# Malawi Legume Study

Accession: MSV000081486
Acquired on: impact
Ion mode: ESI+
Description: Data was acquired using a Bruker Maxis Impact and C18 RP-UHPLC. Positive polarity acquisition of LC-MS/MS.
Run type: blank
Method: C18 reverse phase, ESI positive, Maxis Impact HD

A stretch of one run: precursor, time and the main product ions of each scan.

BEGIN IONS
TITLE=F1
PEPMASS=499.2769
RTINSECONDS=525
90.973 38
121.015 39
125.014 45
171.036 38
178.132 42
184.891 99
226.952 84
231.085 47
239.114 57
355.325 39
359.819 46
430.450 42
442.933 38
475.400 70
476.410 92
496.324 109
496.378 42
496.504 52
496.569 60
497.262 53
497.379 162
499.274 999
END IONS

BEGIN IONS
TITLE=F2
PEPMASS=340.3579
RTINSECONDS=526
110.916 35
116.109 50
122.101 33
150.132 38
157.156 49
184.881 53
203.054 44
240.232 32
249.154 32
265.105 67
272.983 67
284.805 27
288.969 41
295.192 43
296.297 40
300.200 32
302.799 32
338.113 173
338.249 73
338.329 67
338.359 53
340.360 999
END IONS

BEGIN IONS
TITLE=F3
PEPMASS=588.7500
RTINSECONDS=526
81.029 345
117.090 999
157.108 255
184.887 223
191.133 197
196.109 197
213.109 228
215.146 521
244.162 276
252.882 202
351.730 202
371.738 324
429.283 218
430.285 212
554.493 276
558.009 255
568.635 297
585.475 457
585.542 234
586.042 271
586.440 266
586.484 627
END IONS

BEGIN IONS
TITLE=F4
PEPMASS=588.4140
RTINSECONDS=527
81.032 517
117.093 999
175.130 458
176.145 268
186.124 827
228.825 256
233.174 381
244.172 274
255.156 250
429.788 262
505.334 208
545.365 220
546.101 226
563.372 482
584.849 285
585.393 434
585.472 529
586.462 696
END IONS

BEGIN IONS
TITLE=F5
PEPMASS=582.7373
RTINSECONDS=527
81.032 122
117.088 260
175.133 103
186.125 88
228.817 46
233.173 104
244.161 127
264.178 68
273.178 51
298.349 65
327.387 69
358.923 60
409.273 49
534.367 45
558.021 60
578.694 47
579.427 54
579.508 45
579.664 999
579.863 47
580.665 407
581.201 45
END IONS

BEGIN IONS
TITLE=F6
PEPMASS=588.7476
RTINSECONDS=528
81.033 813
101.096 389
117.091 999
175.137 563
186.123 682
215.145 198
233.172 666
244.167 230
273.178 392
273.694 206
305.867 262
371.241 226
387.227 186
562.341 202
581.089 202
585.484 258
END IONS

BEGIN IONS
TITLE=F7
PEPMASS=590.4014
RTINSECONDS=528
81.032 39
99.084 17
117.091 134
175.135 26
186.122 49
215.143 41
233.174 20
244.166 71
247.827 41
267.178 29
273.178 23
291.215 22
292.225 14
302.207 16
389.247 14
409.269 19
505.332 14
587.546 49
588.413 15
588.477 13
590.401 999
END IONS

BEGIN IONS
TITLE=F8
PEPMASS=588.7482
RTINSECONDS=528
81.032 845
99.080 146
117.091 999
175.131 448
186.124 927
215.145 481
233.175 271
244.167 540
267.178 195
291.213 164
302.218 146
302.706 179
313.200 182
447.297 177
585.492 166
END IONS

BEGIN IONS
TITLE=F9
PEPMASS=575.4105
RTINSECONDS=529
81.031 288
108.087 179
117.092 625
137.101 204
146.112 173
175.136 288
186.122 213
215.086 142
215.143 173
233.171 343
259.848 201
283.258 167
291.211 173
298.345 418
313.191 238
326.379 189
349.265 142
552.749 133
572.497 186
573.389 192
573.497 999
575.412 715
END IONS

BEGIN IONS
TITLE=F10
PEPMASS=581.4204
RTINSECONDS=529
81.032 75
115.074 21
117.090 88
175.130 69
186.122 32
215.143 51
233.172 45
244.169 41
247.829 33
267.179 26
291.212 54
302.211 45
309.177 20
326.379 62
351.225 27
389.242 22
545.370 34
578.537 20
578.661 999
579.496 77
579.663 659
END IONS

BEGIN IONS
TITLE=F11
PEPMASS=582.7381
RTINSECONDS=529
81.032 475
115.080 45
117.091 555
157.106 49
175.132 318
176.140 51
186.123 370
215.147 209
233.173 138
244.167 239
247.832 109
267.178 48
273.188 151
291.218 83
298.345 77
302.207 120
313.201 88
331.217 63
438.287 106
579.487 56
579.661 999
580.669 226
END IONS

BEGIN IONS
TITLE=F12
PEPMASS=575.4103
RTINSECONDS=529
81.033 186
115.077 81
117.089 614
157.103 111
175.132 541
176.138 87
186.126 322
195.809 81
215.148 164
233.173 261
235.163 79
291.230 89
292.220 103
298.345 320
313.243 79
326.376 128
437.229 79
447.291 83
505.324 99
573.415 83
573.495 999
575.411 434
END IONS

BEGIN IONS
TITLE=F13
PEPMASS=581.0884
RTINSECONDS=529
81.032 59
99.080 41
117.091 254
157.101 26
175.133 127
186.129 74
215.148 39
228.813 38
233.174 44
247.830 22
273.189 81
302.208 24
313.198 27
326.379 58
360.257 21
429.277 34
578.505 44
578.660 999
579.359 25
579.448 38
579.491 68
579.560 36
END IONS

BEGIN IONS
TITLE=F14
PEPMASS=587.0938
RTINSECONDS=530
81.032 989
117.090 999
157.105 223
175.134 805
176.141 202
186.123 951
215.145 640
233.175 517
244.167 874
247.831 225
255.154 202
267.177 463
273.186 367
302.202 227
429.281 209
585.479 290
END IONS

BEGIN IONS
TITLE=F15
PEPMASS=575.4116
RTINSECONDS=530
81.033 112
117.092 999
118.096 90
146.114 127
157.103 141
175.133 671
176.133 96
186.125 650
204.155 216
233.176 337
244.167 148
273.186 133
291.220 280
298.350 162
302.207 97
324.366 94
326.371 94
572.066 93
573.357 142
573.408 90
573.495 644
575.411 382
END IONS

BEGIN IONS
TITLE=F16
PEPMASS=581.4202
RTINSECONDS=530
81.033 100
101.095 27
117.091 315
146.113 41
175.133 91
186.123 207
215.143 84
244.162 110
247.833 53
267.173 31
273.188 46
291.219 38
298.343 46
302.208 38
313.199 63
326.379 41
331.233 47
409.276 29
447.290 32
487.331 27
578.661 999
579.662 547
END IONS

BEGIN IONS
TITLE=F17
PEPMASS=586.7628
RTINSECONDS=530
81.032 982
99.082 417
117.089 999
175.132 574
186.125 774
215.141 562
233.174 292
244.165 560
273.180 253
302.211 249
342.217 210
429.284 243
563.383 294
583.398 208
583.889 358
END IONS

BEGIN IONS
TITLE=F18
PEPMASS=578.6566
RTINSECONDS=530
77.060 17
81.032 100
87.047 25
117.091 167
118.095 18
157.099 18
175.132 78
186.121 70
215.143 30
233.171 26
234.166 15
298.348 68
326.374 42
371.242 35
389.249 25
400.249 14
429.278 30
505.339 19
563.375 18
575.409 45
575.514 15
578.659 999
END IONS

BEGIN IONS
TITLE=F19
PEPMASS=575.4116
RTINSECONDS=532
81.032 449
87.044 112
100.086 97
101.097 117
108.085 169
117.092 999
118.093 186
137.106 156
166.127 148
175.133 746
186.126 565
215.146 290
221.154 107
233.173 307
244.163 146
273.181 122
298.348 270
326.379 158
564.375 122
573.397 122
573.492 496
575.418 390
END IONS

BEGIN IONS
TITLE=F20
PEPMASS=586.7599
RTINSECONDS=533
81.032 862
117.089 974
157.102 198
157.122 249
175.131 448
186.124 999
215.146 519
233.176 330
244.165 296
247.830 633
248.160 336
267.175 413
273.187 663
331.228 215
389.251 335
447.293 201
487.323 199
583.391 276
END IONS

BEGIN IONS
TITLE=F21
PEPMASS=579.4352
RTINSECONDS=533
81.032 401
99.080 151
115.076 163
117.090 999
157.103 146
175.133 540
186.121 275
215.151 177
233.176 327
244.166 273
273.187 285
273.694 110
282.283 241
291.213 258
298.346 122
299.308 120
313.200 139
326.378 129
331.233 131
371.242 139
487.324 127
577.459 151
END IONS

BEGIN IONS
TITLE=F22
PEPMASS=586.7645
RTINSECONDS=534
81.031 756
101.096 206
117.090 999
157.103 318
175.133 588
186.125 915
215.145 679
233.173 535
244.163 402
273.187 475
291.218 270
302.208 203
313.200 181
351.228 203
447.292 236
582.738 223
583.399 314
584.411 181
END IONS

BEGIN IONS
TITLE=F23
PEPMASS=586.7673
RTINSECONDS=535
81.032 999
117.091 932
175.131 725
186.125 643
215.145 384
233.174 711
244.160 562
247.830 358
248.163 331
267.176 514
291.218 391
305.876 281
313.198 322
331.219 305
351.222 238
389.253 295
429.284 243
487.327 240
503.323 274
505.334 223
583.395 290
584.398 320
END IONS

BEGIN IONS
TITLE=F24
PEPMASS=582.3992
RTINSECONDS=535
81.031 519
115.078 167
117.090 566
175.132 154
186.126 299
215.146 154
233.180 157
244.167 393
247.831 117
267.180 181
273.185 143
282.279 321
291.223 150
308.296 162
326.381 132
327.380 139
371.237 128
389.254 171
578.661 382
579.506 117
579.666 999
580.671 251
END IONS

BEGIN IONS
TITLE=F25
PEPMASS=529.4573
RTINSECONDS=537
81.030 82
88.906 76
90.978 163
101.071 90
137.054 82
137.136 79
158.963 101
226.951 122
283.264 82
295.180 71
313.256 87
325.102 76
399.253 76
426.515 87
432.348 82
511.365 120
513.296 73
526.428 114
527.020 117
527.434 133
527.457 109
529.461 999
END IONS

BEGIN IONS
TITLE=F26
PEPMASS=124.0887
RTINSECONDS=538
83.061 19
84.045 7
95.092 8
107.065 8
115.958 8
124.087 999
END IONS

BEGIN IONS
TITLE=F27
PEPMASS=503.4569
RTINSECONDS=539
77.007 48
87.978 35
91.037 34
101.064 43
184.888 36
187.977 38
232.128 45
276.912 33
279.116 40
294.290 38
304.818 46
320.866 49
330.859 38
338.111 33
367.388 63
457.281 34
488.449 34
490.321 36
497.501 36
501.332 123
501.377 175
503.458 999
END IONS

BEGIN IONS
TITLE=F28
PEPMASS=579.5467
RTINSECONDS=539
117.088 296
233.176 296
243.159 455
273.188 337
280.268 407
282.281 999
283.280 358
298.352 620
299.302 427
299.352 255
308.290 510
324.283 730
325.311 372
326.382 530
331.211 282
341.309 303
401.257 282
553.363 269
563.554 303
577.407 496
577.458 516
577.504 337
END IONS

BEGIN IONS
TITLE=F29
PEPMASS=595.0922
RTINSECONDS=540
81.032 294
99.080 163
115.077 151
117.090 999
175.133 970
186.123 440
215.147 656
233.176 606
244.166 133
255.155 124
273.185 220
291.218 361
310.310 106
389.245 153
429.289 114
591.580 106
591.745 137
592.376 120
593.414 202
593.475 190
593.510 196
593.591 110
END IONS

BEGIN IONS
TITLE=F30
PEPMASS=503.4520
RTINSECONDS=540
80.949 42
97.104 39
164.908 35
169.001 39
189.048 35
202.903 37
208.071 32
243.278 42
252.882 62
297.097 29
297.242 31
320.824 31
357.236 39
371.177 42
388.843 61
441.866 32
445.355 29
500.410 32
501.243 48
501.375 61
501.430 65
503.452 999
END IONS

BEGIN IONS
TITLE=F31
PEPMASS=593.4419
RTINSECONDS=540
81.031 150
108.087 115
115.077 160
117.092 985
118.095 166
146.113 154
175.130 557
186.124 584
204.158 107
215.144 314
233.176 557
259.854 184
302.202 111
590.068 924
590.342 107
590.400 999
590.561 272
590.619 105
590.734 407
591.077 391
591.394 282
591.493 146
END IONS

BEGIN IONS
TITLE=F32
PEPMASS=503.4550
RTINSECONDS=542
97.054 18
168.033 18
170.983 20
171.977 16
184.890 67
208.960 17
230.147 19
231.096 18
252.878 42
269.927 29
286.819 19
293.187 22
346.793 18
360.202 18
389.204 27
392.187 19
443.222 18
457.274 19
494.810 23
501.244 27
501.371 65
503.455 999
END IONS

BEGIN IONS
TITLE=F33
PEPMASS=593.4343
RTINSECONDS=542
81.032 330
101.096 207
108.086 309
115.076 294
117.091 984
137.107 183
175.134 762
186.123 585
215.149 438
233.176 591
234.171 267
244.166 294
255.161 177
273.188 372
291.216 201
589.718 201
590.078 504
590.399 999
590.562 384
590.741 384
591.402 288
591.502 216
END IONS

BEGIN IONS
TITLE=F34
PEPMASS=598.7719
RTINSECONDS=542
81.032 258
99.080 146
117.092 999
175.132 360
186.125 380
215.146 312
227.810 81
228.819 110
233.177 418
244.165 209
247.819 78
248.169 92
273.187 147
291.216 82
302.201 97
313.198 86
331.231 100
360.245 86
380.248 84
447.304 142
545.363 102
563.385 95
END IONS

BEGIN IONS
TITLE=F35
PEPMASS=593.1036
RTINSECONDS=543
81.033 497
99.080 322
108.086 312
115.074 181
117.091 999
146.113 188
166.127 183
175.132 830
186.125 318
204.162 150
215.144 584
233.175 681
244.168 215
291.218 162
407.307 145
589.551 687
590.065 600
590.405 379
590.562 242
591.074 213
591.411 303
591.556 162
END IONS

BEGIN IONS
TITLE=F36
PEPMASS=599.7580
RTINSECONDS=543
81.032 618
99.079 111
108.086 94
115.077 103
117.091 999
118.094 126
157.100 84
175.134 504
186.125 457
215.143 304
233.177 305
244.163 292
247.832 179
248.162 79
273.187 290
291.213 131
302.209 139
313.199 81
371.241 128
380.253 144
438.300 124
447.304 82
END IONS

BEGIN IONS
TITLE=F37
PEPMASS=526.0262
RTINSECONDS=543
99.079 20
184.887 31
270.309 64
271.315 29
298.348 70
509.406 26
522.594 375
523.493 23
523.601 999
524.317 26
526.020 21
END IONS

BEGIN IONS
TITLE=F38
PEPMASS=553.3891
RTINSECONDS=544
298.347 75
550.629 999
551.633 543
END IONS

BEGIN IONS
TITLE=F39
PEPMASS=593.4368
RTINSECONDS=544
81.032 251
99.081 174
115.076 235
117.090 999
118.093 118
137.105 239
166.127 147
175.130 355
186.125 668
195.803 123
215.146 118
233.173 266
244.159 176
273.182 202
447.288 125
590.022 121
590.063 235
590.399 386
590.558 243
590.736 135
591.077 163
591.397 217
END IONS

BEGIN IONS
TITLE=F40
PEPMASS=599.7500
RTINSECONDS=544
81.030 321
99.081 193
115.073 90
117.091 999
118.096 110
175.133 219
176.139 97
186.123 424
215.146 531
233.173 336
244.163 249
247.830 185
255.159 99
273.185 224
291.215 165
302.207 435
313.199 95
331.215 123
351.219 97
389.247 123
447.293 197
496.327 107
END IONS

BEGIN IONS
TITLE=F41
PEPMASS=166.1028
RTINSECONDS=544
84.044 59
84.958 38
107.059 44
108.099 80
110.098 46
124.087 999
125.072 80
126.089 33
145.080 56
148.090 142
149.038 41
150.065 28
END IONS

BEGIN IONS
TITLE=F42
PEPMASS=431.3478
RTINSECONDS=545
82.948 105
90.974 116
137.139 89
154.988 83
164.050 89
164.954 97
167.067 412
169.028 155
179.103 86
205.155 100
226.949 512
245.151 94
252.870 94
252.899 105
320.871 108
403.357 89
428.421 91
429.193 160
429.253 136
429.281 174
429.326 587
431.349 999
END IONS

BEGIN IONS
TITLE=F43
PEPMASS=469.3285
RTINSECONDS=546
134.087 79
158.964 85
177.091 73
184.891 82
195.128 73
200.950 189
212.240 96
233.030 90
239.151 113
295.896 82
302.822 79
329.172 96
332.980 82
337.105 90
342.777 79
380.914 79
445.297 99
466.548 144
467.311 590
467.535 172
467.805 341
469.323 999
END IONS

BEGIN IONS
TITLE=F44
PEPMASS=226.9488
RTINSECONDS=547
90.977 999
149.064 82
152.040 51
158.962 152
163.971 90
179.983 48
211.121 107
END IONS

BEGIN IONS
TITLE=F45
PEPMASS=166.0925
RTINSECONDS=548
79.056 56
83.061 45
84.048 56
85.039 107
97.071 39
107.060 130
109.072 73
124.087 999
125.067 45
125.091 60
148.088 220
149.069 41
END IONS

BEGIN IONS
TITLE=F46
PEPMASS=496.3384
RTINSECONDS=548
90.975 97
133.086 88
137.010 152
153.005 110
158.962 216
164.901 107
170.992 91
171.013 110
183.137 119
184.885 110
187.031 152
210.113 100
298.342 110
411.197 119
453.329 289
475.385 100
475.423 104
493.229 171
493.427 110
494.468 91
494.567 999
494.772 165
END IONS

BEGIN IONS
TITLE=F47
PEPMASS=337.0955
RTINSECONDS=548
85.102 731
98.097 682
132.990 828
151.092 512
161.086 780
169.031 634
171.094 512
203.062 438
219.094 561
223.098 536
243.098 658
249.078 561
272.973 828
281.169 561
292.872 585
303.299 463
309.987 682
319.285 804
321.325 731
335.171 658
335.238 463
335.315 999
END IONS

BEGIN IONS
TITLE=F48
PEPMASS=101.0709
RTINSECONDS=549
83.086 127
101.071 999
END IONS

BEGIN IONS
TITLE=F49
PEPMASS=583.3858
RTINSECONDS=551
117.094 344
186.124 325
247.242 136
258.164 167
282.278 379
283.277 371
296.262 145
299.260 285
299.349 172
308.830 203
310.268 185
324.291 145
342.229 194
359.388 176
397.374 185
558.011 181
579.672 371
580.527 402
580.673 999
581.369 154
581.539 181
581.676 149
END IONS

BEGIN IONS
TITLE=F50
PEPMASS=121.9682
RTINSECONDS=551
121.967 999
122.077 190
122.095 342
END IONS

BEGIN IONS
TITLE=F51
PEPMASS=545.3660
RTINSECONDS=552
81.032 140
149.071 47
157.120 84
172.974 50
175.115 50
175.135 50
179.180 54
215.159 55
285.934 47
296.326 129
298.348 999
377.219 63
461.372 55
473.208 54
480.925 57
528.478 49
542.377 154
543.359 79
543.467 145
545.366 865
END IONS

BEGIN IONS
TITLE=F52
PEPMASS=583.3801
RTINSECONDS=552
80.951 484
145.022 227
168.019 265
175.037 235
189.178 288
253.144 265
260.951 227
280.265 636
282.283 242
283.277 295
292.936 242
325.323 575
563.547 348
571.932 257
579.603 235
579.674 924
580.488 590
580.562 379
580.667 999
581.209 235
581.550 348
581.677 583
END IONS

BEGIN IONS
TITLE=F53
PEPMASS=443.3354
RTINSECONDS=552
107.969 34
119.909 41
137.130 36
149.054 57
159.116 65
167.048 41
244.915 39
277.021 54
287.092 44
303.193 42
311.294 44
328.917 36
373.101 57
373.200 39
382.961 41
399.240 46
400.241 47
425.311 46
441.212 44
441.245 82
441.327 65
443.335 999
END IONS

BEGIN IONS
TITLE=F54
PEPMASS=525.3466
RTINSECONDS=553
270.318 28
298.348 53
522.598 999
523.601 435
525.353 94
END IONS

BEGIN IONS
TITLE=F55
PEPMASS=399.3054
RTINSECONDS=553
82.946 60
87.977 35
97.101 39
111.049 51
117.959 53
164.979 41
183.064 39
184.888 78
190.906 78
232.986 41
247.196 51
289.235 60
295.943 62
299.157 39
302.109 80
309.166 39
357.143 50
369.191 39
375.943 41
397.175 65
397.292 60
399.308 999
END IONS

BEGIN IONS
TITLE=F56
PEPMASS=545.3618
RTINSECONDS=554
159.062 35
175.137 39
199.171 33
206.135 35
218.260 47
240.960 43
254.140 40
256.254 35
267.120 42
296.331 250
298.347 999
312.944 39
313.291 39
376.317 33
485.355 33
502.337 38
512.819 42
537.379 39
542.382 33
543.390 72
543.463 60
545.369 436
END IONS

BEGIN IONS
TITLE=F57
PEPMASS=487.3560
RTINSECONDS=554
90.978 72
117.088 106
166.946 45
168.052 49
171.132 42
175.076 57
176.975 49
199.120 57
286.763 51
331.204 45
371.248 61
395.740 45
418.244 42
421.254 72
444.981 49
446.943 49
449.005 45
458.436 47
484.469 97
485.368 78
485.474 87
487.362 999
END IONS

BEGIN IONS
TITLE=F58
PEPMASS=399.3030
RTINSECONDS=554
121.101 36
137.131 30
176.032 31
182.893 23
184.890 90
190.903 93
211.097 37
233.028 59
258.888 33
271.112 24
284.773 43
284.821 31
296.295 41
315.172 36
333.013 24
338.277 31
339.094 46
354.211 34
358.144 30
397.202 30
397.264 106
399.307 999
END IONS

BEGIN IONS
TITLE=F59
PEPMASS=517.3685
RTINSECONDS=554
80.953 97
95.087 150
101.066 100
123.041 83
126.068 90
137.992 87
160.976 100
188.907 87
195.966 100
221.146 90
265.136 83
270.318 170
298.340 143
502.492 100
513.167 90
514.279 140
514.539 140
515.067 107
515.314 87
515.358 536
515.391 460
517.375 999
END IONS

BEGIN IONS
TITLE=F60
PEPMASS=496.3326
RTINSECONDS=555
90.976 96
117.096 78
129.985 65
133.088 69
155.022 87
158.965 228
171.013 185
184.882 63
226.952 241
240.109 60
255.231 74
270.274 65
270.314 130
280.951 60
475.384 241
479.304 65
493.192 63
493.566 87
494.252 85
494.565 975
494.673 67
496.329 999
END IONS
